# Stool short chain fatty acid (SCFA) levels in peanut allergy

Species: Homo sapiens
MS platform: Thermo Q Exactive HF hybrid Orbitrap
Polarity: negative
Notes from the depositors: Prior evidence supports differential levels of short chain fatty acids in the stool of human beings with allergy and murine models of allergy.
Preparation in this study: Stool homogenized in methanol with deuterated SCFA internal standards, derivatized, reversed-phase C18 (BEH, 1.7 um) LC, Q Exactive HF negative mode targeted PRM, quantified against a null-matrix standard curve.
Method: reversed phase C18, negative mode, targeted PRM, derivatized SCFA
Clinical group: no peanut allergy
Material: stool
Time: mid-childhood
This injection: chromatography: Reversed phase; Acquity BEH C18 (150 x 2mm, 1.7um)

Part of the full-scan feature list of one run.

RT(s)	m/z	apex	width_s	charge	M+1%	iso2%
411	251.9952	1.5e4	5	-	-	-
411	241.0103	1.4e4	3	-	-	-
411	209.9350	1.2e4	2	-	-	-
411	254.0794	2.0e4	7	-	-	-
411	176.9596	1.7e4	4	-	-	-
411	254.1160	1.6e4	3	-	-	-
411	307.8562	1.6e4	6	-	-	-
411	241.0499	1.4e4	2	-	-	-
411	201.8016	1.4e4	2	-	-	-
411	227.9665	1.3e4	3	-	-	-
411	208.9341	3.3e4	86	-	-	-
412	171.0305	2.1e4	17	-	-	-
412	224.0575	1.9e4	1	-	-	-
412	232.1203	1.6e4	3	-	-	-
412	282.0845	1.6e4	2	-	-	-
412	199.0834	1.6e4	2	-	-	-
412	249.1104	1.6e4	3	-	-	-
412	172.0720	1.5e4	2	-	-	-
412	248.8870	1.4e4	3	-	-	-
412	154.9273	1.3e4	2	-	-	-
412	191.9303	1.4e4	3	-	-	-
412	275.9061	1.7e4	4	-	-	-
412	364.1569	1.9e4	2	-	-	-
412	300.9023	1.6e4	5	-	-	-
413	265.9107	2.1e4	24	-	-	-
413	182.9211	2.7e4	9	-	-	-
413	226.1096	1.9e4	4	-	-	-
413	212.9826	1.7e4	6	-	-	-
413	156.0309	1.4e4	2	-	-	-
414	197.0464	2.5e4	23	-	-	-
414	326.1373	2.5e4	15	-	-	-
414	351.1328	1.9e4	4	-	-	-
414	215.0774	1.8e4	2	-	-	-
414	315.1214	3.8e4	5	-	-	-
414	243.0886	3.7e4	15	-	-	-
414	314.1002	3.5e4	7	-	-	-
414	221.0789	3.4e4	13	-	-	-
414	228.0523	3.3e4	17	-	-	-
414	324.1217	3.1e4	17	-	-	-
414	295.0951	3.0e4	11	-	-	-
414	245.0681	3.0e4	4	-	-	-
414	245.1043	2.9e4	21	-	-	-
414	192.0602	2.9e4	41	-	-	-
414	295.1059	2.9e4	17	-	-	-
414	314.1374	2.8e4	15	-	-	-
414	162.0494	2.8e4	36	-	-	-
414	307.1162	2.8e4	16	-	-	-
414	261.0994	2.8e4	16	-	-	-
414	176.0934	2.7e4	20	-	-	-
414	171.0403	2.7e4	4	-	-	-
414	330.1322	2.7e4	17	-	-	-
414	172.0720	2.7e4	6	-	-	-
414	188.0658	2.7e4	35	-	-	-
414	339.1324	2.6e4	20	-	-	-
414	268.0843	2.6e4	5	-	-	-
414	161.0551	2.6e4	12	-	-	-
414	304.1165	2.6e4	1	-	-	-
414	269.0893	2.6e4	3	-	-	-
414	249.0631	2.6e4	3	-	-	-
414	304.1055	2.5e4	4	-	-	-
414	268.1055	2.5e4	5	-	-	-
414	224.0576	2.5e4	2	-	-	-
414	244.1203	2.4e4	15	-	-	-
414	199.0832	2.4e4	3	-	-	-
414	184.0510	2.4e4	4	-	-	-
414	191.0762	2.4e4	11	-	-	-
414	249.0894	2.4e4	16	-	-	-
414	180.0601	2.4e4	16	-	-	-
414	240.0739	2.4e4	9	-	-	-
414	194.0929	2.4e4	52	-	-	-
414	307.1063	2.4e4	2	-	-	-
414	306.1211	2.3e4	9	-	-	-
414	208.0626	2.3e4	17	-	-	-
414	217.0919	2.3e4	12	-	-	-
414	215.0338	2.2e4	2	-	-	-
414	327.1327	2.2e4	2	-	-	-
414	276.0741	2.2e4	4	-	-	-
414	182.0928	2.2e4	4	-	-	-
414	331.1163	2.2e4	6	-	-	-
414	228.0990	2.2e4	9	-	-	-
414	291.0850	2.2e4	10	-	-	-
414	283.1316	2.1e4	9	-	-	-
414	235.0737	2.1e4	4	-	-	-
414	273.0743	2.1e4	5	-	-	-
414	337.1171	2.0e4	5	-	-	-
414	225.0780	2.0e4	3	-	-	-
414	261.0742	2.0e4	5	-	-	-
414	294.1211	1.9e4	9	-	-	-
414	187.0386	1.9e4	10	-	-	-
414	231.0632	1.8e4	4	-	-	-
415	283.1059	1.9e4	12	-	-	-
415	251.1150	1.7e4	4	-	-	-
415	234.9116	1.6e4	8	-	-	-
415	191.9307	1.5e4	5	-	-	-
415	378.9188	1.9e4	6	-	-	-
415	178.0251	1.6e4	2	-	-	-
415	365.8838	2.8e4	81	-	-	-
415	271.1315	1.6e4	5	-	-	-
415	154.9227	1.4e4	4	-	-	-
416	185.0676	1.5e4	4	-	-	-
416	248.8870	1.5e4	2	-	-	-
416	282.1288	3.9e4	6	-	-	-
416	230.0782	2.1e4	3	-	-	-
416	205.0840	2.0e4	12	-	-	-
416	173.0655	2.0e4	6	-	-	-
416	254.1160	1.5e4	3	-	-	-
416	278.1260	1.5e4	5	-	-	-
416	171.9571	1.5e4	2	-	-	-
416	213.0549	1.4e4	3	-	-	-
416	333.1319	1.4e4	2	-	-	-
416	226.9947	1.4e4	2	-	-	-
416	182.8994	1.3e4	2	-	-	-
416	279.0848	1.6e4	2	-	-	-
416	236.1151	1.6e4	3	-	-	-
416	241.0499	2.0e4	5	-	-	-
417	174.8865	1.7e4	2	-	-	-
417	307.8561	1.7e4	2	-	-	-
417	265.9107	1.6e4	4	-	-	-
417	159.9809	1.5e4	2	-	-	-
417	204.9343	1.4e4	4	-	-	-
417	300.9023	1.3e4	2	-	-	-
418	279.1104	2.1e4	15	-	-	-
418	306.1111	2.0e4	5	-	-	-
418	266.8827	1.7e4	2	-	-	-
418	170.0716	1.6e4	3	-	-	-
418	241.8920	1.6e4	6	-	-	-
418	160.8919	1.6e4	4	-	-	-
418	205.8667	1.5e4	2	-	-	-
418	275.8798	2.6e4	44	-	-	-
418	252.0626	2.5e4	6	-	-	-
418	176.9596	1.7e4	4	-	-	-
419	265.8899	1.5e4	2	-	-	-
419	308.1268	2.7e4	16	-	-	-
419	342.1322	2.4e4	14	-	-	-
419	317.1005	2.2e4	9	-	-	-
419	242.0789	2.2e4	22	-	-	-
419	323.1376	2.1e4	17	-	-	-
419	254.0793	2.0e4	6	-	-	-
419	326.1010	1.9e4	2	-	-	-
419	156.0307	1.9e4	4	-	-	-
419	184.0358	1.7e4	4	-	-	-
419	183.0769	1.6e4	4	-	-	-
419	235.0737	1.6e4	3	-	-	-
419	240.0737	1.5e4	4	-	-	-
420	174.0302	3.2e4	17	-	-	-
420	151.0252	2.5e4	34	-	-	-
420	199.8990	2.2e4	7	-	-	-
420	263.0788	2.2e4	11	-	-	-
420	330.1322	2.0e4	4	-	-	-
420	212.9826	1.8e4	7	-	-	-
420	335.1377	1.7e4	6	-	-	-
420	234.9116	1.6e4	5	-	-	-
420	171.0767	1.6e4	2	-	-	-
420	187.0732	3.3e4	19	-	-	-
420	288.1217	2.6e4	16	-	-	-
420	321.1219	2.6e4	12	-	-	-
420	195.0671	2.4e4	11	-	-	-
420	224.0576	2.0e4	2	-	-	-
420	197.0577	1.9e4	6	-	-	-
420	248.8870	1.3e4	2	-	-	-
420	202.1094	1.9e4	14	-	-	-
420	156.9745	1.7e4	3	-	-	-
421	257.8192	3.0e4	27	-	-	-
421	213.1570	2.3e4	4	-	-	-
421	182.9207	2.3e4	3	-	-	-
421	246.8863	2.0e4	6	-	-	-
421	351.1325	1.7e4	2	-	-	-
421	275.9062	1.6e4	4	-	-	-
421	294.8702	1.6e4	3	-	-	-
421	162.0188	1.4e4	3	-	-	-
421	191.9457	2.4e4	91	-	-	-
421	307.8563	1.9e4	3	-	-	-
421	269.0895	1.5e4	1	-	-	-
421	232.1202	1.4e4	2	-	-	-
422	174.8864	2.8e4	3	-	-	-
422	190.8878	1.7e4	5	-	-	-
422	262.9118	2.2e4	3	-	-	-
422	178.9771	4.6e4	227	-	-	-
422	229.9369	1.9e4	2	-	-	-
422	243.9468	1.3e4	1	-	-	-
422	315.0296	4.1e4	5	-	-	-
422	163.9074	2.8e4	24	-	-	-
422	204.9343	2.3e4	12	-	-	-
423	309.9949	4.5e4	5	-	-	-
423	337.9692	4.1e4	5	-	-	-
423	198.1122	4.1e4	5	-	-	-
423	311.0812	3.8e4	6	-	-	-
423	217.8651	3.6e4	21	-	-	-
423	311.9928	3.4e4	6	-	-	-
423	170.9435	3.0e4	131	-	-	-
423	186.9289	3.0e4	74	-	-	-
423	304.9139	2.9e4	54	-	-	-
423	339.9661	2.8e4	4	-	-	-
423	176.9596	2.4e4	4	-	-	-
423	150.9459	2.0e4	7	-	-	-
423	216.1111	1.9e4	5	-	-	-
423	163.8965	1.8e4	2	-	-	-
423	463.1929	1.6e4	2	-	-	-
423	170.8700	1.4e4	2	-	-	-
423	311.0717	4.1e4	5	-	-	-
